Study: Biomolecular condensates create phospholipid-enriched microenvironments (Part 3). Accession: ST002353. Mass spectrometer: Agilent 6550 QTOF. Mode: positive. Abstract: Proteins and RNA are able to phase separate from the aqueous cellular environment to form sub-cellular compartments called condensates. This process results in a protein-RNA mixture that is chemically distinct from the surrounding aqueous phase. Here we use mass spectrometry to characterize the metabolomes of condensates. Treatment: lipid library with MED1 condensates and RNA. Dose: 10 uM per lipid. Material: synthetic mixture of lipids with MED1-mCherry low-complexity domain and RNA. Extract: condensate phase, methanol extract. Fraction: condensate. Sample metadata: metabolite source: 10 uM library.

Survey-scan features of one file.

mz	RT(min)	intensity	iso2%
680.426	12.19	1.6e5	-
205.119	12.21	8.1e4	-
420.200	12.24	1.3e5	-
680.928	12.24	1.1e5	-
59.060	12.31	2.8e5	-
383.254	12.31	1.2e5	-
369.240	12.32	1.5e5	-
161.093	12.34	7.9e4	-
702.439	12.42	1.2e5	-
464.226	12.49	1.1e5	-
363.142	12.54	9.0e4	-
407.168	12.57	2.1e5	-
129.066	12.61	4.8e5	-
724.452	12.61	8.7e4	-
451.195	12.69	2.4e5	-
508.252	12.72	1.0e5	-
495.221	12.82	1.8e5	-
539.247	12.94	8.7e4	-
552.278	12.95	7.2e4	-
224.128	13.12	3.0e5	-
162.113	13.68	1.6e5	-
106.086	13.73	7.6e5	-
321.130	14.13	1.2e6	-
141.113	14.29	9.2e4	-
292.114	14.54	1.2e5	-
258.111	14.80	1.5e6	1
336.088	14.80	1.5e5	-
294.178	15.73	1.2e5	-
237.112	15.80	1.9e5	-
307.115	15.85	1.5e7	2
315.081	16.57	3.5e6	2
351.152	16.57	8.8e4	-
365.167	16.64	1.5e5	-
329.097	16.71	5.7e6	2
314.096	16.77	1.0e5	-
343.112	16.86	5.6e5	-
369.239	17.00	3.1e5	-
367.094	17.07	7.5e4	-
346.010	17.50	1.3e5	3
359.044	17.86	1.1e5	-
104.992	17.90	4.2e5	-
186.996	17.93	3.2e5	-
268.999	17.93	2.4e5	-
337.062	18.03	2.0e5	-
64.015	18.05	1.1e5	-
299.162	18.23	8.6e4	-
247.131	18.31	1.3e5	-
315.157	18.36	1.1e5	-
351.078	18.46	7.6e4	-
347.183	18.53	2.6e5	4
106.086	18.56	7.8e4	-
333.168	18.69	2.7e5	-
343.112	19.14	6.9e5	-
314.096	19.27	1.1e5	-
329.097	19.39	6.5e6	-
315.081	19.75	3.8e6	-
317.085	19.85	7.7e4	-
293.098	20.61	2.7e6	-
294.101	20.73	2.8e5	-
351.151	21.14	2.8e5	-
365.167	21.50	5.9e5	-
370.241	22.93	2.0e5	-
283.202	22.96	1.6e5	-
369.238	22.99	9.2e5	-
170.128	23.21	1.1e5	-
313.982	23.21	1.0e5	-
308.117	23.54	1.5e6	-
309.118	23.59	2.5e5	-
292.113	23.59	1.1e5	-
307.114	23.61	1.2e7	-
321.129	23.67	1.3e6	-
294.206	23.95	2.5e5	-
322.132	24.09	1.7e5	-
235.168	24.18	1.3e5	-
161.095	24.20	1.2e5	-
237.220	24.32	9.4e4	-
203.105	24.33	1.0e5	-
223.205	24.35	1.3e5	-
277.180	24.38	2.5e5	-
235.092	24.40	1.1e5	-
294.100	24.50	1.4e5	-
293.097	24.55	1.2e6	-
235.091	24.55	1.0e5	-
315.079	25.09	8.5e5	-
316.081	25.14	9.5e4	-
343.110	25.28	2.4e5	-
225.147	25.31	5.2e5	-
294.177	25.31	1.2e5	-
237.111	25.32	1.8e5	-
293.174	25.36	5.9e5	-
59.059	25.49	1.0e6	-
283.200	25.59	3.0e5	-
118.084	25.59	8.8e4	-
351.227	25.71	5.5e5	-
383.254	25.71	5.2e5	-
335.232	25.71	3.6e5	4
170.128	25.74	6.4e5	-
315.134	25.77	1.9e5	12
136.940	25.77	1.7e5	-
363.156	25.77	1.5e5	-
265.177	25.77	1.4e5	-
331.129	25.77	1.3e5	-
38.961	25.77	9.5e4	-
369.009	25.77	7.6e4	15
234.917	25.77	7.1e4	-
154.133	25.79	8.1e5	-
104.106	25.79	6.1e5	-
212.175	25.79	2.5e5	2
102.126	25.79	1.1e5	-
155.133	25.79	1.1e5	-
168.148	25.79	1.1e5	-
134.116	25.79	1.1e5	15
124.075	25.79	9.0e4	-
130.158	25.79	8.8e4	-
157.097	25.79	7.8e4	-
90.090	25.80	2.7e5	-
322.236	25.80	1.8e5	-
338.231	25.80	1.7e5	6
46.062	25.80	1.5e5	-
270.204	25.80	1.1e5	-
150.101	25.80	8.7e4	-
74.094	25.80	8.3e4	-
157.167	25.82	3.7e5	-
345.068	25.84	1.1e6	8
369.235	25.84	3.5e5	-
331.051	25.84	2.7e5	9
359.083	25.84	1.4e5	10
349.140	25.84	1.2e5	18
365.162	25.84	1.0e5	-
197.150	25.86	7.2e4	-
161.093	25.87	2.3e5	-
343.109	25.90	1.8e5	-
295.198	25.97	1.2e5	-
329.092	25.99	1.4e6	-
235.164	25.99	4.1e5	-
251.232	25.99	4.0e5	-
343.106	25.99	1.8e5	-
221.112	26.02	8.1e5	-
294.202	26.02	5.6e5	-
223.200	26.02	3.8e5	-
237.216	26.02	2.4e5	-
310.231	26.02	1.1e5	-
279.154	26.02	7.5e4	-
209.112	26.07	1.0e5	-
169.081	26.07	7.8e4	-
302.198	26.09	1.1e5	-
209.191	26.10	1.3e5	-
277.182	26.15	5.7e5	-
224.210	26.15	7.0e4	-
277.175	26.17	5.6e5	-
235.088	26.17	1.1e5	-
169.087	26.22	7.8e4	-
219.139	26.23	1.5e5	-
149.024	26.23	8.5e4	-
221.119	26.25	8.1e5	-
294.208	26.25	5.7e5	-
252.242	26.25	7.1e4	-
253.145	26.25	7.1e4	-
226.153	26.30	1.9e5	-
295.204	26.30	1.3e5	-
309.207	26.32	2.0e5	-
222.122	26.32	1.2e5	-
209.118	26.32	1.1e5	-
326.205	26.33	2.1e5	-
197.155	26.37	7.8e4	-
238.117	26.38	7.5e4	-
209.185	26.40	1.3e5	-
169.080	26.40	7.9e4	-
203.108	26.42	2.4e5	-
278.178	26.43	1.1e5	-
249.109	26.47	8.2e4	-
149.018	26.50	8.5e4	-
239.165	26.52	7.1e4	-
309.120	26.60	1.5e5	-
322.134	26.62	1.6e5	-
59.055	26.66	1.4e5	-
251.232	26.68	3.6e5	-
309.201	26.68	1.9e5	-
310.230	26.68	1.1e5	-
149.018	26.68	8.1e4	-
351.222	26.68	7.2e4	-
222.115	26.70	1.2e5	28
302.191	26.70	1.0e5	-
237.107	26.71	5.0e5	-
322.127	26.71	1.6e5	-
330.093	26.71	1.4e5	-
237.223	26.78	2.4e5	-
343.112	26.78	1.6e5	-
295.203	26.78	1.2e5	-
331.055	26.78	8.3e4	-
293.177	26.80	1.4e6	-
329.098	26.80	1.1e6	-
325.203	26.80	9.4e5	-
277.182	26.80	5.6e5	-
235.171	26.80	4.0e5	-
226.153	26.80	1.8e5	-
219.139	26.80	1.5e5	-
310.237	26.80	1.1e5	-
249.110	26.80	7.5e4	-
294.208	26.81	5.5e5	-
